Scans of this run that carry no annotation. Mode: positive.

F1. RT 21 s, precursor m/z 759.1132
121.0640 31
122.0671 4
138.0909 13
622.0288 100
623.0308 13

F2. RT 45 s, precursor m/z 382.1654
84.9591 8
138.0225 6
156.0328 11
174.0431 7
184.0277 98
185.0314 8
202.0379 100
203.0418 5
220.0493 33
283.0962 18
301.1065 4

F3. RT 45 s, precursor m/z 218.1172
82.0639 3
86.0951 4
100.0743 14
119.0483 14
122.0567 54
128.0539 33
132.0432 4
137.0590 100
138.0227 30
139.0256 7
139.0528 3
146.0650 37
156.0331 42
172.0049 6
174.0430 34
178.0636 5
192.0544 19

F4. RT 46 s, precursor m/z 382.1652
84.9587 11
138.0238 10
156.0338 11
174.0447 9
184.0276 94
185.0299 3
192.0526 4
202.0377 100
203.0394 6
220.0490 33
283.0968 14
301.1068 3

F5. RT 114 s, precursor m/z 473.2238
116.0693 10
120.0454 5
161.0695 5
183.1112 5
195.0750 51
223.0700 100
224.0744 23
232.1415 12
294.1404 8
322.1378 10

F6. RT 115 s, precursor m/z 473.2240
116.0713 8
122.0599 5
195.0742 63
223.0701 100
224.0710 17
294.1445 18
322.1368 6

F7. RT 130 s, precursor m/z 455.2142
72.0795 3
116.0706 11
122.0581 4
157.0958 3
161.0735 4
166.0488 6
195.0757 88
196.0786 12
213.0900 5
223.0707 100
224.0732 14
225.0732 4
232.1473 5
294.1428 11
295.1413 5
322.1337 5

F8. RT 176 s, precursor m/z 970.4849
173.0922 8
286.1366 7
301.1115 8
373.1379 7
470.1575 12
487.1776 9
513.2656 7
558.2542 8
569.2207 14
586.2460 20
587.2418 6
628.2980 12
629.3029 5
668.2886 7
681.3127 6
682.3044 21
683.3076 6
685.3222 8
699.3287 43
700.3373 20
770.3964 12
780.3918 8
781.3692 21
782.3813 19
798.3994 100
799.4040 49
800.3973 14
970.4899 28

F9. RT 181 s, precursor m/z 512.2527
84.0816 6
86.0971 11
101.0702 7
102.0544 4
129.1014 36
130.1033 3
142.1214 9
143.1211 6
147.0764 5
157.0598 4
169.1345 4
175.0700 9
187.1434 100
188.1463 9
209.0897 4
215.1389 7
217.0803 3
226.1179 19
244.1288 12
263.1385 14
264.1402 4
286.1033 6
332.1086 3
337.1493 5
391.2310 4
419.1422 7

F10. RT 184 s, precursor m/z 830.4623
101.0705 26
201.1219 27
212.1044 29
215.1384 80
230.1105 18
299.1345 44
302.1718 45
311.1696 44
317.1457 19
329.1794 43
380.1902 18
398.1996 42
412.2179 80
416.2125 32
430.2289 71
481.2413 18
483.2903 21
501.3043 25
511.2872 78
512.2857 18
529.2957 73
530.3032 28
580.3069 37
598.3191 62
599.3194 25
616.3259 76
617.3314 30
830.4601 100

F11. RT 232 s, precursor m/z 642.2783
136.0755 22
151.0368 3
167.0686 22
168.0729 4
177.0541 5
181.0484 100
182.0523 12
188.0699 6
201.1216 4
205.0957 5
209.0798 13
306.1437 5
337.1400 3

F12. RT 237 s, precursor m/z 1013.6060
344.1183 54
361.1921 17
413.2753 44
443.2236 16
457.2026 25
523.2107 17
540.2397 27
541.2261 26
558.2529 100
559.2507 16
601.3295 22
643.3411 17
653.3260 29
654.3112 31
655.3168 15
671.3384 66
736.3589 15
737.3502 22
754.3744 39
755.3671 29
772.3820 40
801.4489 28
802.4530 24
850.4327 16
867.4559 42
868.4489 23
885.4663 40
1013.6057 47

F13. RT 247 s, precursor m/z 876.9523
231.0961 5
279.1339 29
280.1383 7
302.1495 100
303.1530 20
312.1553 19
313.1583 5
323.2076 8
330.1644 15
331.1733 5
344.1821 14
351.2024 10
415.2559 9
433.1881 15
443.2516 28
444.2569 8
445.2540 5
461.2141 5
475.2196 7
498.2924 5
546.2946 7
556.2797 6
574.2916 23
575.2911 8
629.3293 21
630.3301 11
799.3288 5
875.4451 6

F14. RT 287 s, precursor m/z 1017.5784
229.1554 18
278.1107 28
300.1704 24
328.2279 16
363.1962 11
391.1967 90
392.1960 20
399.2362 12
490.2739 8
512.3138 8
549.2863 8
577.2761 74
578.2770 19
662.3730 10
663.3743 8
673.3378 11
676.3513 16
677.3525 8
690.3634 68
691.3729 26
761.4260 8
772.3958 17
773.3970 10
789.4266 100
790.4342 67
791.4294 14
791.4734 10
1017.5724 11

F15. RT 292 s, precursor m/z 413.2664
132.0116 7
133.1025 5
135.0819 5
227.1786 5
230.1220 14
369.1905 11
387.2065 6
413.2674 100

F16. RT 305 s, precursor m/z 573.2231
159.1176 3
164.9212 6
166.0865 24
180.1042 5
283.0596 17
285.0798 3
413.2292 4
430.1294 4
448.1389 100
449.1424 34
450.1396 5
456.3472 10
493.1930 3
573.2206 4

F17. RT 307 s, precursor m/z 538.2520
145.1021 3
265.1884 2
430.2412 2
465.2556 5
502.2307 17
503.2283 5
505.2302 2
520.2419 27
521.2494 8
522.2424 2
538.2513 100

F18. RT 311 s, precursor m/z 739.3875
367.1722 4
737.4020 4
739.3897 100

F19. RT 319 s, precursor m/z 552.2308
95.0836 5
147.1156 5
161.1339 7
163.1477 7
175.1470 5
254.9861 3
269.1097 4
335.0462 4
357.2790 10
395.2259 73
396.2286 31
397.2345 4
397.2750 4
413.2364 88
414.2406 29
415.2401 6
431.2469 35
432.2517 8
449.2535 6
493.1935 100
494.1971 27
495.1920 7
511.2027 83
512.2085 27
513.2023 5
529.2139 38
530.2151 12
531.2026 4

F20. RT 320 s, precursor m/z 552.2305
107.0826 5
135.1183 4
175.1080 6
215.1788 4
301.1526 3
339.2683 6
349.0615 4
357.2801 7
395.2274 71
396.2304 21
413.2362 100
414.2400 30
415.2495 4
431.2466 32
432.2496 7
449.2633 7
493.1947 68
494.1964 21
495.1904 5
511.2036 98
512.2083 26
513.2091 9
529.2137 88
530.2181 20
531.2230 6
547.2226 20
548.2259 6

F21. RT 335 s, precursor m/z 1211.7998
435.2480 9
819.5079 100
820.5132 64
821.5223 46
822.5300 17
823.5372 7

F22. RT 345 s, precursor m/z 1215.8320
821.5240 28
822.5280 14
823.5397 100
824.5447 49
825.5452 16
826.5462 3

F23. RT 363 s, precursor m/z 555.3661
497.3551 7
555.3642 100

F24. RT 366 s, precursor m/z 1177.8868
339.2685 13
340.2716 3
357.2791 100
358.2824 51
359.2852 6
375.2894 32
376.2927 8
393.3001 4
767.5825 5
785.5931 23
786.5964 13
787.5999 4

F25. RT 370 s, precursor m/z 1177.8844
339.2694 5
355.2639 4
357.2791 100
358.2827 28
359.2853 4
373.2743 5
375.2899 13
376.2940 5
785.5930 9
786.5992 5

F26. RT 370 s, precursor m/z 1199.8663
413.2664 55
414.2731 17
415.2825 100
416.2849 23
417.2867 4
433.2927 18
434.2968 4
807.5696 16
808.5802 12

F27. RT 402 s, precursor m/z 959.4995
109.0297 5
959.4999 100

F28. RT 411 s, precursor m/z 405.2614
283.2628 23
284.2649 5
405.2620 100

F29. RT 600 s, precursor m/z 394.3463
80.9483 4
123.0807 3
134.0953 10
184.8863 4
221.0823 3
235.1284 3
322.2557 6
379.3188 5
394.3486 100

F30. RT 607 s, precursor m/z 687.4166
82.9432 5
123.0428 9
165.0918 6
190.9073 6
197.0773 7
209.0790 7
265.1057 6
329.1557 6
685.4332 48
685.5472 6
687.4154 100

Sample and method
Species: Acinonyx jubatus
Mass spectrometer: maXis
Run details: treatment: original diet (Special Beef); method: C18 positive ESI maXis; material: feces; health: healthy
Data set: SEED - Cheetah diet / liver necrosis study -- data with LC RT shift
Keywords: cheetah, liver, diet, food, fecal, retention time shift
